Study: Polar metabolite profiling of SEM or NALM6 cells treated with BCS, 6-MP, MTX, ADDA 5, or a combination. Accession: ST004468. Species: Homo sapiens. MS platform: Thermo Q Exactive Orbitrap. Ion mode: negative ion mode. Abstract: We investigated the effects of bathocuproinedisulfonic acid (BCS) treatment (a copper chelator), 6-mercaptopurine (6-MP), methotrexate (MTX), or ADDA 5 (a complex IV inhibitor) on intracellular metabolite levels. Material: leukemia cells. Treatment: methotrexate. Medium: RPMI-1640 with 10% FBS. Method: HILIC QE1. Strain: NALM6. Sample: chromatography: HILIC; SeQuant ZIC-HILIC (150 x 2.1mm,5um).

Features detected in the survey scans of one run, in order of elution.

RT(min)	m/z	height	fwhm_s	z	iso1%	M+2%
10.80	130.023	4.5e5	7	-	-	-
10.80	110.991	4.5e5	7	-	-	-
10.80	237.026	4.4e5	6	-	-	-
10.80	409.100	4.4e5	3	1	23	-
10.80	153.031	4.3e5	7	-	-	-
10.80	393.011	4.2e5	4	-	-	-
10.80	405.048	4.2e5	3	-	-	-
10.80	279.053	4.1e5	5	-	-	-
10.80	235.046	4.0e5	4	-	-	-
10.80	293.176	4.0e5	4	-	-	-
10.80	245.972	3.9e5	3	-	-	-
10.83	100.988	7.8e5	5	-	-	-
10.83	85.030	6.9e5	7	-	-	-
10.83	198.004	6.3e5	7	-	-	-
10.83	204.999	5.5e5	11	-	-	-
10.83	83.014	4.4e5	7	-	-	-
10.86	267.036	5.3e5	13	1	8	-
10.91	427.054	7.4e6	5	1	14	4
10.91	426.058	1.7e6	5	-	-	-
10.91	424.055	9.4e5	7	-	-	-
10.91	381.982	5.0e5	4	1	13	-
10.94	207.015	2.7e6	8	-	-	-
10.94	87.009	2.4e6	13	-	-	-
10.94	75.009	1.6e6	13	-	-	-
10.94	136.033	1.4e6	7	-	-	-
10.94	296.026	1.3e6	5	1	13	-
10.94	89.024	9.3e5	7	-	-	-
10.94	188.020	9.0e5	13	-	-	-
10.94	288.976	6.0e5	5	2	28	-
10.94	98.025	5.2e5	13	-	-	-
10.94	83.014	4.8e5	13	-	-	-
10.96	304.996	7.4e6	4	1	8	-
10.96	147.030	7.3e6	13	1	6	-
10.96	129.019	7.0e6	15	1	6	-
10.96	306.016	6.0e6	7	-	-	-
10.96	111.009	2.6e6	8	-	-	-
10.96	105.019	2.6e6	16	-	-	-
10.96	101.025	2.6e6	13	-	-	-
10.96	304.000	1.7e6	4	-	-	-
10.96	263.022	1.6e6	8	1	10	17
10.96	99.009	1.6e6	13	-	-	-
10.96	322.972	1.5e6	9	1	5	1
10.96	233.011	1.5e6	5	1	6	-
10.96	127.999	1.4e6	8	-	-	-
10.96	110.025	1.3e6	23	-	-	-
10.96	117.019	1.1e6	13	-	-	-
10.96	362.085	1.1e6	13	1	11	6
10.96	88.004	1.0e6	15	-	-	-
10.96	245.011	9.7e5	8	1	5	19
10.96	221.939	9.2e5	3	-	-	-
10.96	235.027	9.1e5	5	-	-	-
10.96	128.968	9.0e5	15	-	-	-
10.96	289.001	8.8e5	15	-	-	-
10.96	222.937	8.2e5	7	-	-	-
10.96	202.942	7.8e5	16	-	-	-
10.96	290.949	7.7e5	13	1	15	17
10.96	201.052	7.1e5	21	-	-	-
10.96	173.009	6.9e5	23	-	-	-
10.96	226.933	6.4e5	8	-	-	-
10.96	85.030	6.1e5	13	-	-	-
10.96	340.982	6.0e5	11	-	-	-
10.96	242.031	5.9e5	7	1	12	-
10.96	300.914	5.6e5	7	-	-	-
10.96	83.025	5.4e5	13	-	-	-
10.96	200.953	5.0e5	13	-	-	-
10.96	336.058	4.9e5	16	1	9	-
10.96	100.041	4.8e5	8	-	-	-
10.96	320.991	4.7e5	14	1	11	-
10.96	161.026	4.6e5	8	-	-	-
10.96	86.025	4.5e5	7	-	-	-
10.96	286.002	4.2e5	7	-	-	-
10.96	222.944	4.2e5	4	-	-	-
10.96	418.960	4.1e5	8	1	14	-
10.96	231.895	4.0e5	4	-	-	-
10.96	262.026	3.8e5	8	-	-	-
10.99	88.991	1.6e6	10	-	-	-
10.99	131.999	4.5e5	11	-	-	-
11.02	204.980	2.0e6	11	-	-	-
11.02	132.995	2.0e6	11	-	-	-
11.02	278.016	1.7e6	3	1	7	-
11.02	299.917	6.9e5	13	-	-	-
11.07	278.016	1.0e6	3	-	-	-
11.07	296.026	8.6e5	3	-	-	-
11.18	128.035	6.1e6	20	1	5	-
11.18	137.036	4.7e5	15	-	-	-
11.21	298.917	4.8e6	3	-	-	-
11.21	106.996	3.9e6	11	1	7	5
11.21	127.004	3.2e6	21	1	4	-
11.21	306.986	3.0e6	3	1	13	9
11.21	235.010	2.9e6	5	1	7	4
11.21	306.016	2.5e6	3	-	-	-
11.21	213.982	2.0e6	23	-	-	-
11.21	289.001	1.5e6	3	1	8	11
11.21	115.004	1.4e6	15	-	-	-
11.21	335.017	1.3e6	3	1	15	-
11.21	304.996	1.3e6	3	-	-	-
11.21	578.961	1.2e6	3	1	21	-
11.21	169.014	1.2e6	13	-	-	-
11.21	335.063	1.1e6	3	1	7	-
11.21	136.040	1.1e6	23	-	-	-
11.21	313.005	1.0e6	3	-	-	-
11.21	210.973	9.5e5	13	-	-	-
11.21	263.022	9.1e5	3	1	12	41
11.21	122.025	8.5e5	16	-	-	-
11.21	366.971	7.9e5	9	-	-	-
11.21	126.020	7.7e5	23	-	-	-
11.21	233.011	7.5e5	3	-	-	-
11.21	304.012	7.2e5	3	1	13	-
11.21	517.998	7.0e5	3	-	-	-
11.21	170.010	6.8e5	21	-	-	-
11.21	109.041	6.3e5	21	-	-	-
11.21	245.011	6.0e5	3	-	-	-
11.21	406.044	5.9e5	3	1	14	-
11.21	286.002	5.7e5	3	1	6	-
11.21	322.972	5.7e5	3	-	-	-
11.21	255.233	5.6e5	9	1	21	-
11.21	231.015	5.6e5	5	-	-	-
11.21	96.960	5.6e5	5	-	-	-
11.21	288.950	5.0e5	3	-	-	-
11.21	273.007	4.9e5	3	1	6	-
11.21	409.044	4.9e5	3	-	-	-
11.21	142.015	4.9e5	21	-	-	-
11.21	85.004	4.6e5	23	-	-	-
11.21	200.998	4.5e5	11	-	-	-
11.21	588.077	4.5e5	3	-	-	-
11.21	179.056	4.4e5	21	-	-	-
11.21	152.989	4.3e5	13	-	-	-
11.21	382.966	4.2e5	3	-	-	-
11.21	299.916	4.2e5	3	-	-	-
11.21	288.005	4.1e5	3	-	-	-
11.21	320.992	4.0e5	3	-	-	-
11.21	229.977	3.9e5	4	-	-	-
11.21	261.006	3.8e5	3	-	-	-
11.24	111.009	2.3e6	7	-	-	-
11.24	278.016	8.3e5	4	1	12	-
11.24	129.031	8.2e5	8	-	-	-
11.24	166.975	7.3e5	10	-	-	-
11.24	88.991	6.6e5	5	-	-	-
11.24	76.970	6.4e5	7	-	-	-
11.24	296.026	5.1e5	5	-	-	-
11.24	95.980	4.6e5	5	-	-	-
11.24	112.988	3.8e5	7	-	-	-
11.32	186.005	1.0e6	20	-	-	-
11.35	105.019	2.6e6	23	-	-	-
11.35	96.960	2.3e6	7	-	-	-
11.35	99.009	1.6e6	7	-	-	-
11.35	88.004	1.0e6	16	-	-	-
11.35	166.015	8.0e5	7	-	-	-
11.35	74.025	5.6e5	7	-	-	-
11.37	106.996	2.8e6	10	-	-	-
11.37	123.009	2.5e6	11	-	-	-
11.37	124.017	1.5e6	11	-	-	-
11.43	73.017	8.4e5	5	-	-	-
11.46	125.025	1.4e6	11	-	-	-
11.46	270.992	5.9e5	5	1	13	7
11.46	251.962	5.3e5	5	2	23	-
11.46	362.085	4.3e5	9	1	19	-
11.48	216.015	7.0e6	8	-	-	-
11.48	207.015	2.4e6	8	-	-	-
11.56	106.996	6.3e6	5	1	6	-
11.56	482.962	5.6e6	3	1	11	2
11.56	128.035	5.3e6	20	-	-	-
11.56	123.999	3.7e6	7	-	-	-
11.56	306.986	2.9e6	3	1	11	9
11.56	198.990	1.9e6	18	1	10	12
11.56	335.017	1.5e6	4	1	12	7
11.56	504.931	1.2e6	4	1	22	9
11.56	257.982	1.1e6	4	1	14	23
11.56	270.992	1.1e6	4	1	6	-
11.56	402.996	1.1e6	4	1	9	1
11.56	251.962	7.7e5	4	2	17	-
11.56	335.063	6.4e5	4	-	-	-
11.56	458.903	6.1e5	4	1	19	49
11.56	582.981	6.1e5	4	1	25	4
11.56	255.233	5.9e5	3	1	18	-
11.56	415.956	5.3e5	4	1	10	-
11.56	505.990	4.9e5	4	-	-	-
11.56	364.991	4.9e5	3	1	24	21
11.56	310.989	4.6e5	4	-	-	-
11.56	313.005	4.4e5	4	1	2	-
11.56	319.031	4.3e5	4	1	12	-
11.56	138.986	4.2e5	7	-	-	-
11.56	517.998	4.2e5	4	1	24	-
11.56	382.966	4.2e5	4	-	-	-
11.56	362.085	4.0e5	4	-	-	-
11.67	111.009	1.9e6	23	-	-	-
11.67	207.015	1.8e6	7	-	-	-
11.67	216.015	1.5e6	7	-	-	-
11.67	163.025	1.2e6	8	-	-	-
11.67	173.009	1.0e6	8	-	-	-
11.67	124.017	5.7e5	21	-	-	-
11.67	270.992	5.6e5	4	-	-	-
11.67	133.014	4.8e5	36	-	-	-
11.70	129.019	3.1e6	13	1	5	-
11.73	175.025	4.7e6	21	-	-	-
11.73	135.030	3.9e6	11	1	6	-
11.73	306.986	2.5e6	4	1	15	3
11.73	138.020	2.5e6	8	1	6	-
11.73	127.004	2.2e6	8	-	-	-
11.73	482.962	2.2e6	3	-	-	-
